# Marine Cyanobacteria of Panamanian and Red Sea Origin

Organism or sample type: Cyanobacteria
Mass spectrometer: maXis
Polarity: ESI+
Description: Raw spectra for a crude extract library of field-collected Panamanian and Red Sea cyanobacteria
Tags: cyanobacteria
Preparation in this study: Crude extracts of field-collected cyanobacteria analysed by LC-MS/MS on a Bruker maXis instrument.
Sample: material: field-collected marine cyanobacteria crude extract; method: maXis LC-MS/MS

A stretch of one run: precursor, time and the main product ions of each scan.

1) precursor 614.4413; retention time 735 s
#,mass,Abund [%]
1,614.441,100.0
2,558.378,2.0
3,504.315,2.8
4,503.317,8.5
5,502.312,22.9
6,446.256,2.3
7,391.190,4.3
8,390.248,2.5
9,390.187,11.9
10,372.181,5.4
11,360.235,1.8
12,351.196,2.3
13,320.146,2.2
14,312.262,1.8
15,311.262,2.7
16,299.060,2.4
17,267.203,1.8
18,257.058,2.1

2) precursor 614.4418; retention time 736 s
#,mass,Abund [%]
1,614.439,100.0
2,576.279,0.8
3,574.277,0.7
4,559.365,0.8
5,559.174,0.7
6,558.375,1.5
7,530.786,0.7
8,504.313,3.4
9,503.317,11.3
10,502.313,30.0
11,446.248,1.7
12,428.243,2.6
13,391.190,2.1
14,390.188,11.5
15,372.181,3.6
16,360.238,1.2
17,316.114,1.2
18,165.129,0.9

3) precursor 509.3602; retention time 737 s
#,mass,Abund [%]
1,509.360,100.0
2,507.320,9.0
3,491.471,8.0
4,490.461,7.4
5,475.490,6.6
6,397.241,7.1
7,237.236,6.4
8,236.239,5.5
9,146.118,7.2

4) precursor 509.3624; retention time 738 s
#,mass,Abund [%]
1,509.360,100.0
2,457.477,5.5
3,397.238,6.7
4,357.287,6.8
5,284.192,7.8
6,271.139,7.9
7,264.265,6.3
8,262.251,5.5
9,250.247,6.2
10,213.157,7.4

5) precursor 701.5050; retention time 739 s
#,mass,Abund [%]
1,701.507,100.0
2,640.457,11.0
3,590.385,8.7
4,589.379,15.7
5,588.345,8.5
6,488.296,10.3
7,487.312,5.0
8,472.268,4.5
9,459.322,14.1
10,432.238,4.3
11,390.243,4.4
12,375.185,5.5
13,321.152,4.4
14,320.148,18.0
15,302.136,8.5
16,275.134,6.0
17,274.145,7.7
18,181.089,4.7

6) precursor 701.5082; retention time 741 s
#,mass,Abund [%]
1,701.506,100.0
2,699.593,6.0
3,699.477,7.3
4,663.441,7.1
5,641.463,6.4
6,593.328,5.7
7,589.383,16.9
8,588.347,7.6
9,488.300,11.5
10,487.309,5.8
11,459.322,11.4
12,431.251,7.5
13,416.198,11.5
14,321.152,5.6
15,320.146,12.3
16,302.137,7.2
17,274.143,7.5
18,256.134,9.0

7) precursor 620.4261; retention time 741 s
#,mass,Abund [%]
1,620.419,72.3
2,618.504,67.4
3,618.473,59.9
4,618.429,28.5
5,617.469,61.1
6,617.352,22.7
7,508.288,28.5
8,507.287,60.3
9,395.169,32.2
10,383.204,27.7
11,372.233,35.1
12,271.083,77.7
13,264.266,20.2
14,253.071,100.0
15,235.064,40.1
16,225.075,22.7
17,216.957,24.8
18,193.087,20.7

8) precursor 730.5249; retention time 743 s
#,mass,Abund [%]
1,730.518,100.0
2,728.517,15.9
3,727.507,13.7
4,674.463,23.8
5,673.460,81.9
6,621.358,22.3
7,618.393,20.5
8,616.386,17.0
9,603.344,13.7
10,600.381,16.3
11,562.344,18.7
12,561.337,39.8
13,449.216,37.7
14,279.085,42.4
15,251.087,19.7
16,237.108,17.6
17,233.081,21.2
18,184.080,16.8

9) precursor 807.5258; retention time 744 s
#,mass,Abund [%]
1,807.519,100.0
2,805.505,53.0
3,747.502,22.6
4,745.488,12.5
5,635.377,9.7
6,633.354,10.0
7,504.294,9.3
8,374.157,12.7
9,337.226,14.1
10,311.112,14.1
11,302.179,9.3
12,293.101,16.1
13,292.122,9.6
14,247.098,11.5
15,224.103,9.4
16,219.101,9.4
17,203.155,9.4
18,184.074,14.5

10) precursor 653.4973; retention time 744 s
#,mass,Abund [%]
1,653.497,100.0
2,651.479,7.4
3,650.465,13.8
4,633.637,5.0
5,614.314,5.9
6,520.317,5.1
7,407.340,6.4
8,390.247,6.7
9,372.238,6.6
10,371.244,6.3
11,354.168,5.9
12,323.285,5.1
13,260.122,5.9
14,171.119,7.1
15,162.104,5.9
16,150.100,6.5
17,122.098,4.9
18,119.085,5.0

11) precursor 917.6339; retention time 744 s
#,mass,Abund [%]
1,917.633,100.0
2,915.729,13.5
3,915.604,61.8
4,914.595,65.9
5,857.616,19.4
6,855.573,18.6
7,854.583,28.7
8,789.987,21.3
9,745.472,13.1
10,743.452,14.8
11,677.971,14.6
12,626.226,15.4
13,625.218,11.9
14,538.267,12.6
15,469.324,13.2
16,418.184,19.1
17,351.108,15.4
18,325.088,13.5

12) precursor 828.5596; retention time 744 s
#,mass,Abund [%]
1,828.560,100.0
2,826.635,13.6
3,769.537,13.5
4,768.539,24.9
5,717.433,9.6
6,716.445,11.7
7,656.409,20.0
8,553.322,8.3
9,553.279,7.9
10,544.289,9.7
11,525.357,7.9
12,503.369,7.9
13,490.305,9.3
14,400.681,8.2
15,269.057,7.9
16,263.083,7.1
17,184.069,8.6
18,62.912,10.0

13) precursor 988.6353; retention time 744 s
#,mass,Abund [%]
1,988.637,100.0
2,986.619,50.6
3,985.713,8.9
4,985.628,14.6
5,929.609,10.2
6,928.597,9.3
7,926.575,9.4
8,925.618,7.3
9,816.480,8.5
10,450.213,8.0
11,449.213,13.5
12,433.240,7.9
13,432.201,14.9
14,358.204,9.4
15,313.274,9.0
16,188.123,7.2
17,134.168,7.3
18,118.124,7.3

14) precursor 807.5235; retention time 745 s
#,mass,Abund [%]
1,807.521,100.0
2,805.510,48.6
3,804.539,12.0
4,747.499,17.0
5,746.499,10.2
6,705.533,10.1
7,635.387,13.0
8,575.359,15.5
9,392.167,9.6
10,374.162,11.2
11,367.179,12.3
12,351.105,11.7
13,328.159,10.3
14,311.116,11.6
15,309.095,24.4
16,293.101,36.0
17,247.093,12.3
18,184.074,11.2

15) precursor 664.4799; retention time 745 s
#,mass,Abund [%]
1,664.476,100.0
2,662.480,9.7
3,661.460,12.5
4,553.361,10.5
5,552.356,16.2
6,513.471,6.3
7,492.330,7.0
8,440.231,16.4
9,396.251,7.5
10,380.202,9.8
11,336.210,9.8
12,311.297,8.2
13,306.141,6.7
14,278.141,12.8
15,262.141,7.0
16,260.122,6.7
17,232.138,8.0
18,177.056,7.4

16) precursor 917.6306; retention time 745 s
#,mass,Abund [%]
1,917.635,100.0
2,915.613,47.1
3,914.599,58.3
4,861.526,10.8
5,859.593,9.8
6,858.612,11.3
7,855.600,9.7
8,854.571,14.1
9,750.446,10.2
10,745.480,13.6
11,643.238,14.2
12,626.219,16.0
13,625.217,19.6
14,575.346,9.5
15,469.325,10.6
16,334.089,10.3
17,305.101,14.6
18,122.093,10.8

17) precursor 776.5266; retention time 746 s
#,mass,Abund [%]
1,776.525,100.0
2,774.650,6.8
3,774.543,8.0
4,774.497,6.2
5,774.378,8.1
6,773.508,7.7
7,773.421,8.3
8,772.646,5.8
9,621.428,5.9
10,467.295,5.7
11,445.106,6.1
12,371.104,7.3
13,355.072,7.4
14,309.246,5.9
15,285.019,5.7
16,239.103,6.5
17,203.153,8.6
18,174.092,6.6

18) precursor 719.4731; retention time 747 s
#,mass,Abund [%]
1,719.471,100.0
2,717.577,5.5
3,717.527,9.7
4,716.515,7.0
5,716.475,4.9
6,716.381,5.6
7,715.559,6.0
8,607.345,18.4
9,458.306,6.2
10,390.245,10.2
11,286.261,5.6
12,283.264,6.3
13,279.155,6.0
14,265.065,4.9
15,146.118,5.5
16,122.104,5.4
17,121.102,9.5
18,107.084,5.8

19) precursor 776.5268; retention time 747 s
#,mass,Abund [%]
1,776.527,100.0
2,774.544,5.3
3,774.492,6.9
4,727.976,5.3
5,537.308,6.5
6,478.357,5.3
7,445.116,5.6
8,390.240,9.5
9,373.099,7.0
10,372.091,6.0
11,371.101,6.0
12,359.027,8.8
13,356.075,6.1
14,355.071,12.7
15,299.069,8.9
16,273.183,5.6
17,223.064,7.2
18,149.044,5.2

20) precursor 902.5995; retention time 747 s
#,mass,Abund [%]
1,902.596,100.0
2,900.590,56.3
3,899.595,46.8
4,846.533,8.6
5,845.543,17.1
6,843.572,10.3
7,842.573,10.2
8,839.574,9.0
9,733.428,7.5
10,623.277,7.7
11,606.287,9.7
12,477.304,7.5
13,423.204,8.6
14,406.184,14.5
15,377.196,8.1
16,367.137,11.6
17,349.130,32.4
18,324.160,8.7

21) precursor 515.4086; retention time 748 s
#,mass,Abund [%]
1,515.408,100.0
2,513.417,12.1
3,513.238,5.4
4,390.417,6.9
5,316.182,7.8
6,271.152,4.5
7,238.112,10.7
8,237.110,49.5
9,199.052,6.4
10,194.122,4.1
11,193.120,39.7
12,169.087,7.5
13,87.102,6.3

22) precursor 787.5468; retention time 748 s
#,mass,Abund [%]
1,787.541,100.0
2,785.603,9.5
3,784.542,6.5
4,784.194,7.6
5,783.203,7.9
6,728.520,10.1
7,727.521,45.7
8,706.549,17.0
9,705.537,15.9
10,615.389,7.8
11,593.416,6.2
12,503.271,7.2
13,463.338,6.6
14,435.286,6.2
15,361.217,7.7
16,323.156,6.7
17,311.692,6.2
18,305.150,6.6

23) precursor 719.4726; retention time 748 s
#,mass,Abund [%]
1,719.471,100.0
2,717.564,5.6
3,717.496,9.1
4,717.441,6.1
5,661.460,7.1
6,609.365,8.3
7,607.341,12.8
8,549.337,7.9
9,515.354,5.3
10,391.252,8.6
11,390.242,8.5
12,375.214,9.1
13,348.150,13.9
14,307.190,7.3
15,267.084,11.0
16,258.147,6.1
17,256.129,8.6
18,134.089,5.4

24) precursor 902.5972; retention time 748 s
#,mass,Abund [%]
1,902.599,100.0
2,900.594,34.6
3,899.594,26.7
4,846.544,8.9
5,845.546,13.3
6,843.574,10.2
7,842.572,21.9
8,841.576,7.4
9,606.281,7.2
10,605.275,7.9
11,531.248,6.7
12,423.196,7.0
13,406.187,12.6
14,350.131,11.0
15,349.133,13.5
16,331.119,8.1
17,304.123,7.1
18,285.112,7.0

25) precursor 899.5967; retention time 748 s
#,mass,Abund [%]
1,899.595,100.0
2,897.715,22.8
3,897.614,19.6
4,897.539,17.2
5,845.536,28.1
6,842.574,37.2
7,840.572,23.0
8,839.586,19.7
9,787.480,16.1
10,623.284,18.4
11,606.282,20.1
12,605.279,33.1
13,550.262,17.2
14,406.187,19.4
15,349.164,16.8
16,349.127,36.5
17,331.114,16.1
18,303.119,19.6

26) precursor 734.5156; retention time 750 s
#,mass,Abund [%]
1,734.515,100.0
2,732.531,15.5
3,732.484,10.7
4,731.610,11.1
5,731.502,13.1
6,730.528,10.8
7,673.458,10.4
8,623.395,11.4
9,622.395,10.7
10,561.345,8.7
11,493.337,9.2
12,492.327,20.2
13,409.176,13.2
14,376.172,10.8
15,359.281,10.5
16,236.158,9.2
17,205.081,9.2
18,144.113,9.4

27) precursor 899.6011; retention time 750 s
#,mass,Abund [%]
1,899.597,100.0
2,897.613,17.6
3,845.533,22.3
4,842.573,39.7
5,840.578,22.1
6,839.581,24.0
7,623.283,25.3
8,606.284,36.1
9,605.272,19.7
10,548.241,31.3
11,477.325,36.3
12,406.184,46.8
13,388.171,32.2
14,370.163,24.0
15,349.128,34.8
16,324.156,19.5
17,293.176,19.5
18,257.117,17.2

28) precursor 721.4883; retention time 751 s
#,mass,Abund [%]
1,721.485,100.0
2,719.470,49.4
3,661.463,13.9
4,609.361,8.1
5,607.336,8.4
6,550.344,7.6
7,549.336,6.5
8,548.316,8.0
9,341.158,6.7
10,285.098,17.2
11,279.160,10.1
12,267.086,36.1
13,265.070,13.6
14,258.151,7.4
15,239.095,11.9
16,221.081,25.5
17,219.064,7.4
18,193.083,9.5

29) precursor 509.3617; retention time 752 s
#,mass,Abund [%]
1,509.360,100.0
2,507.469,4.1
3,491.471,3.7
4,490.518,3.5
5,470.330,3.5
6,469.325,10.3
7,413.265,3.6
8,397.234,17.9
9,395.407,5.1
10,324.201,9.9
11,262.253,6.8

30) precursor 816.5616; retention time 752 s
#,mass,Abund [%]
1,816.558,100.0
2,814.556,63.7
3,813.559,58.7
4,761.516,13.7
5,760.498,31.1
6,759.500,29.4
7,757.544,13.9
8,756.543,16.1
9,754.537,15.6
10,753.532,18.8
11,647.376,15.8
12,361.162,18.2
13,323.111,53.9
14,305.100,42.7
15,287.092,21.4
16,283.118,19.0
17,277.106,23.3
18,259.096,24.9

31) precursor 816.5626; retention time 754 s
#,mass,Abund [%]
1,816.559,100.0
2,814.551,35.3
3,813.558,28.3
4,760.514,13.0
5,759.501,24.9
6,756.533,16.1
7,753.536,9.4
8,699.485,11.1
9,362.158,16.7
10,333.170,9.8
11,324.117,11.5
12,323.111,44.0
13,305.101,29.1
14,283.116,10.2
15,277.105,21.1
16,260.099,9.1
17,259.096,17.0
18,231.100,10.0

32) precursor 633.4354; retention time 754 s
#,mass,Abund [%]
1,633.433,100.0
2,631.599,7.1
3,631.499,7.1
4,631.440,31.6
5,522.319,13.6
6,521.313,26.8
7,465.252,8.6
8,449.247,5.2
9,446.234,7.5
10,409.178,7.4
11,404.229,6.3
12,392.179,7.8
13,379.198,6.0
14,359.161,5.3
15,223.062,6.4
16,187.081,5.1
17,159.080,6.9
18,121.102,10.5

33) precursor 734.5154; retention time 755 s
#,mass,Abund [%]
1,734.509,100.0
2,731.556,8.2
3,678.444,8.6
4,622.386,13.6
5,621.355,12.8
6,492.322,15.7
7,453.246,9.7
8,379.175,8.2
9,323.115,10.5
10,279.086,8.7
11,251.133,8.6
12,245.187,8.1
13,235.098,12.1
14,211.141,8.3
15,211.092,8.1
16,205.121,9.8
17,163.112,7.8
18,105.076,8.1

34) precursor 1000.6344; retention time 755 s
#,mass,Abund [%]
1,1000.633,100.0
2,998.689,9.8
3,997.662,11.1
4,942.635,13.7
5,941.631,12.9
6,940.610,10.3
7,580.446,7.0
8,564.345,8.4
9,444.206,12.7
10,431.252,7.8
11,426.188,10.9
12,398.191,8.1
13,358.197,6.0
14,349.272,7.0
15,344.154,6.7
16,326.973,7.0
17,234.832,7.2
18,201.088,6.8

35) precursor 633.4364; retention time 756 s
#,mass,Abund [%]
1,633.432,100.0
2,631.430,9.2
3,630.569,5.0
4,630.486,5.8
5,523.322,18.7
6,522.313,15.8
7,521.306,20.5
8,467.274,5.1
9,465.245,10.3
10,409.185,10.8
11,335.099,6.4
12,263.154,3.4
13,223.055,4.0
14,196.078,3.8
15,195.060,13.8
16,185.142,4.2
17,169.043,3.5
18,135.116,7.1

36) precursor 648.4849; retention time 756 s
#,mass,Abund [%]
1,648.484,100.0
2,645.479,10.3
3,424.233,17.7
4,406.224,17.0
5,391.246,30.2
6,390.245,41.6
7,378.225,18.8
8,372.232,12.1
9,332.230,10.3
10,287.143,10.9
11,286.144,31.7
12,258.148,10.9
13,245.118,11.2
14,226.121,15.0
15,191.127,16.3
16,190.120,16.7
17,168.099,11.3
18,105.072,10.9

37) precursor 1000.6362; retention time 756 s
#,mass,Abund [%]
1,1000.629,100.0
2,998.690,9.3
3,998.525,6.0
4,997.673,7.9
5,996.665,6.3
6,942.628,7.1
7,941.615,8.1
8,940.613,14.5
9,462.211,10.8
10,445.197,10.9
11,444.202,9.2
12,416.210,6.6
13,408.176,8.6
14,404.201,9.9
15,398.197,7.2
16,380.190,8.8
17,370.199,9.0
18,353.201,6.8

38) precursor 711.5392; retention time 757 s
#,mass,Abund [%]
1,711.538,100.0
2,709.552,13.5
3,708.523,13.6
4,707.527,13.3
5,603.395,7.7
6,595.421,12.0
7,589.417,7.8
8,539.349,8.3
9,515.381,11.9
10,474.387,9.2
11,429.275,10.0
12,374.254,8.1
13,353.159,11.6
14,335.215,8.0
15,279.084,13.8
16,235.093,11.6
17,179.108,9.7
18,111.025,7.7

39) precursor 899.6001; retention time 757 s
#,mass,Abund [%]
1,899.591,100.0
2,897.611,57.0
3,843.568,27.7
4,839.573,24.4
5,733.487,25.7
6,624.283,25.4
7,623.273,37.4
8,606.274,41.0
9,605.274,78.1
10,559.230,26.2
11,549.243,32.6
12,548.235,30.0
13,532.242,21.9
14,531.237,33.8
15,388.176,30.8
16,303.174,22.6
17,303.123,21.6
18,283.170,24.7

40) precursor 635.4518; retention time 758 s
#,mass,Abund [%]
1,635.450,100.0
2,633.432,40.4
3,633.113,1.8
4,616.613,2.2
5,579.387,3.2
6,577.363,3.1
7,525.331,1.7
8,524.329,3.8
9,523.323,14.5
10,522.304,4.1
11,521.305,8.8
12,467.265,3.0
13,466.258,2.4
14,465.238,3.2
15,411.199,3.9
16,409.182,4.7
17,393.190,3.6
18,355.132,2.0

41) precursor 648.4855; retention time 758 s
#,mass,Abund [%]
1,648.481,100.0
2,407.219,8.8
3,406.222,9.4
4,390.245,23.0
5,379.223,9.9
6,378.228,17.2
7,360.213,7.7
8,332.154,10.2
9,322.163,12.3
10,304.155,14.9
11,286.146,21.5
12,276.157,8.6
13,268.131,8.9
14,245.118,12.9
15,226.120,13.5
16,217.123,9.5
17,190.124,22.7
18,188.108,12.1

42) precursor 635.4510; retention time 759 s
#,mass,Abund [%]
1,635.450,100.0
2,633.567,4.0
3,633.433,53.2
4,632.423,3.0
5,620.958,2.1
6,574.440,2.1
7,524.326,7.4
8,523.326,17.6
9,522.311,3.4
10,521.309,9.3
11,467.245,2.4
12,411.198,6.8
13,409.188,5.6
14,393.188,3.8
15,353.227,6.1
16,295.186,2.6
17,164.037,2.2
18,145.062,2.1

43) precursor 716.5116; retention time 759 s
#,mass,Abund [%]
1,716.505,100.0
2,713.643,9.7
3,713.550,12.2
4,713.521,17.8
5,712.534,11.2
6,520.359,12.6
7,519.362,11.6
8,516.395,12.1
9,463.305,14.2
10,392.282,22.4
11,391.284,14.3
12,369.218,10.8
13,336.218,11.3
14,335.217,27.5
15,279.158,13.0
16,239.080,9.7
17,235.095,10.0
18,151.072,10.5

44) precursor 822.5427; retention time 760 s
#,mass,Abund [%]
1,822.536,35.4
2,820.527,100.0
3,819.657,16.2
4,819.520,98.8
5,818.642,15.4
6,818.567,16.9
7,759.505,16.4
8,324.117,19.2
9,323.114,41.3
10,305.102,31.8
11,287.090,27.1
12,284.118,27.5
13,283.118,46.5
14,281.099,14.3
15,277.107,17.3
16,265.107,29.2
17,260.104,21.1
18,259.099,20.5

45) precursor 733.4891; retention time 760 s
#,mass,Abund [%]
1,733.486,100.0
2,731.528,5.9
3,730.520,5.9
4,674.466,6.1
5,673.466,16.0
6,622.372,2.4
7,621.359,5.8
8,562.344,2.7
9,561.339,8.2
10,297.097,6.7
11,280.091,2.8
12,279.087,16.4
13,261.075,3.3
14,251.091,4.1
15,235.097,5.1
16,233.079,4.4
17,217.085,3.5
18,207.101,5.0

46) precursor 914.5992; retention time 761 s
#,mass,Abund [%]
1,914.596,100.0
2,912.631,5.0
3,856.589,8.7
4,855.578,12.4
5,854.573,19.4
6,796.573,5.8
7,742.442,4.3
8,418.189,22.4
9,401.177,6.6
10,400.176,7.4
11,378.189,5.7
12,372.178,5.1
13,363.148,4.2
14,360.181,7.8
15,354.170,5.3
16,333.095,4.2
17,328.185,4.1
18,326.177,4.5

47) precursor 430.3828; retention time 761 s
#,mass,Abund [%]
1,430.379,39.6
2,427.306,7.1
3,396.411,9.0
4,395.411,39.8
5,394.404,100.0
6,338.345,7.8
7,240.228,5.8
8,184.169,10.3
9,130.165,5.3

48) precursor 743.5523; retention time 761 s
#,mass,Abund [%]
1,743.548,100.0
2,741.521,93.0
3,740.704,36.2
4,689.528,31.0
5,688.511,76.7
6,655.493,56.8
7,636.403,31.3
8,576.398,32.4
9,554.398,29.6
10,534.349,29.6
11,533.352,28.2
12,340.209,43.9
13,313.177,28.9
14,312.222,29.3
15,262.249,28.9
16,228.087,69.7
17,215.125,28.9
18,211.063,28.2

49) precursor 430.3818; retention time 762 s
#,mass,Abund [%]
1,430.380,37.6
2,428.317,5.2
3,395.407,39.6
4,394.402,100.0
5,324.329,5.4
6,240.228,11.5
7,212.205,7.1
8,198.179,5.2
9,185.170,5.2
10,166.091,6.1
11,130.156,9.8

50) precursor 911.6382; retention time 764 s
#,mass,Abund [%]
1,911.643,86.8
2,909.625,41.9
3,909.583,34.9
4,856.586,27.1
5,855.576,58.4
6,854.574,100.0
7,742.453,28.7
8,516.257,26.9
9,419.187,36.7
10,418.184,54.0
11,400.174,66.9
12,390.189,31.8
13,378.194,43.7
14,372.179,68.8
15,360.177,34.4
16,342.173,31.5
17,332.178,35.7
18,305.096,32.0

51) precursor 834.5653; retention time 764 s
#,mass,Abund [%]
1,832.577,65.9
2,831.575,95.5
3,830.573,100.0
4,811.638,14.1
5,773.520,12.4
6,771.549,14.5
7,719.467,15.5
8,718.453,9.6
9,547.320,10.5
10,376.192,9.0
11,351.107,9.4
12,335.171,11.2
13,334.165,12.1
14,306.167,9.3
15,295.116,11.6
16,278.114,10.5
17,277.110,14.7
18,259.097,10.5

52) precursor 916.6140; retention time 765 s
#,mass,Abund [%]
1,916.609,100.0
2,914.594,75.8
3,857.599,6.5
4,856.584,12.8
5,855.590,6.1
6,854.576,12.2
7,625.220,14.7
8,418.180,8.1
9,400.175,7.9
10,378.188,7.8
11,376.174,5.0
12,372.180,4.9
13,361.187,4.7
14,360.180,9.9
15,354.171,7.5
16,351.115,5.2
17,322.134,5.6
18,321.132,10.4

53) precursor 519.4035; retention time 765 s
#,mass,Abund [%]
1,519.401,100.0
2,517.372,9.3
3,516.442,2.4
4,270.326,4.8
5,238.144,5.0
6,237.146,8.6

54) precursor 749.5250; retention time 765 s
#,mass,Abund [%]
1,749.517,51.1
2,747.502,43.7
3,746.558,10.2
4,746.495,7.2
5,745.551,8.6
6,712.387,29.4
7,711.380,59.3
8,710.378,64.9
9,709.378,100.0
10,695.348,5.7
11,693.348,7.2
12,496.302,10.5
13,495.291,22.9
14,473.318,5.6
15,417.291,6.1
16,297.140,6.0
17,292.119,5.6
18,279.095,6.6

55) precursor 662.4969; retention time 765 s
#,mass,Abund [%]
1,662.496,100.0
2,660.465,14.0
3,659.475,7.0
4,658.533,5.3
5,551.376,5.6
6,550.373,18.2
7,449.298,6.7
8,448.310,7.3
9,438.243,8.7
10,420.310,16.6
11,405.230,7.8
12,392.241,5.6
13,391.248,13.5
14,390.245,7.5
15,372.236,6.5
16,337.162,7.7
17,309.160,7.3
18,308.190,9.7

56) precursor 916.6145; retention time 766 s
#,mass,Abund [%]
1,916.610,100.0
2,914.596,54.4
3,912.636,5.2
4,857.596,7.4
5,856.591,12.0
6,855.566,8.1
7,744.459,7.8
8,643.233,5.5
9,625.221,14.7
10,418.185,6.0
11,400.169,5.2
12,396.199,5.1
13,378.191,8.8
14,360.178,10.8
15,342.166,7.1
16,332.185,6.1
17,321.135,8.3
18,314.174,10.1

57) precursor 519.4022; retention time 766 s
#,mass,Abund [%]
1,519.400,100.0
2,517.519,5.9
3,517.377,3.9
4,516.374,2.9
5,298.349,3.7
6,239.155,3.2
7,238.155,2.9
8,237.181,3.0
9,237.145,7.1
10,179.105,3.1

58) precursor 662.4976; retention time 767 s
#,mass,Abund [%]
1,662.497,100.0
2,660.567,4.4
3,660.467,9.1
4,551.377,14.7
5,550.369,20.0
6,439.250,4.5
7,438.242,8.6
8,421.308,7.9
9,420.309,14.9
10,392.252,3.9
11,390.245,5.6
12,373.211,4.3
13,354.205,3.9
14,337.167,5.2
15,336.180,7.8
16,309.185,4.0
17,308.183,4.5
18,146.113,3.8

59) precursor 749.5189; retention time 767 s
#,mass,Abund [%]
1,749.516,36.2
2,747.503,13.4
3,746.558,3.1
4,745.549,3.7
5,712.382,19.2
6,711.479,3.1
7,711.379,56.2
8,710.384,47.9
9,709.378,100.0
10,693.343,4.0
11,687.485,6.0
12,575.364,3.8
13,495.293,7.1
14,463.232,3.1
15,295.119,2.9
16,269.104,3.1
17,251.091,6.4
18,122.095,4.3

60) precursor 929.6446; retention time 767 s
#,mass,Abund [%]
1,929.641,100.0
2,926.658,7.3
3,926.595,8.9
4,925.533,6.7
5,871.625,7.7
6,870.623,23.9
7,869.616,23.1
8,868.663,5.9
9,848.646,6.0
10,736.502,6.2
11,650.264,7.0
12,607.256,6.3
13,593.280,7.3
14,462.297,9.7
15,461.298,9.2
16,349.172,19.2
17,332.157,6.6
18,217.104,14.5
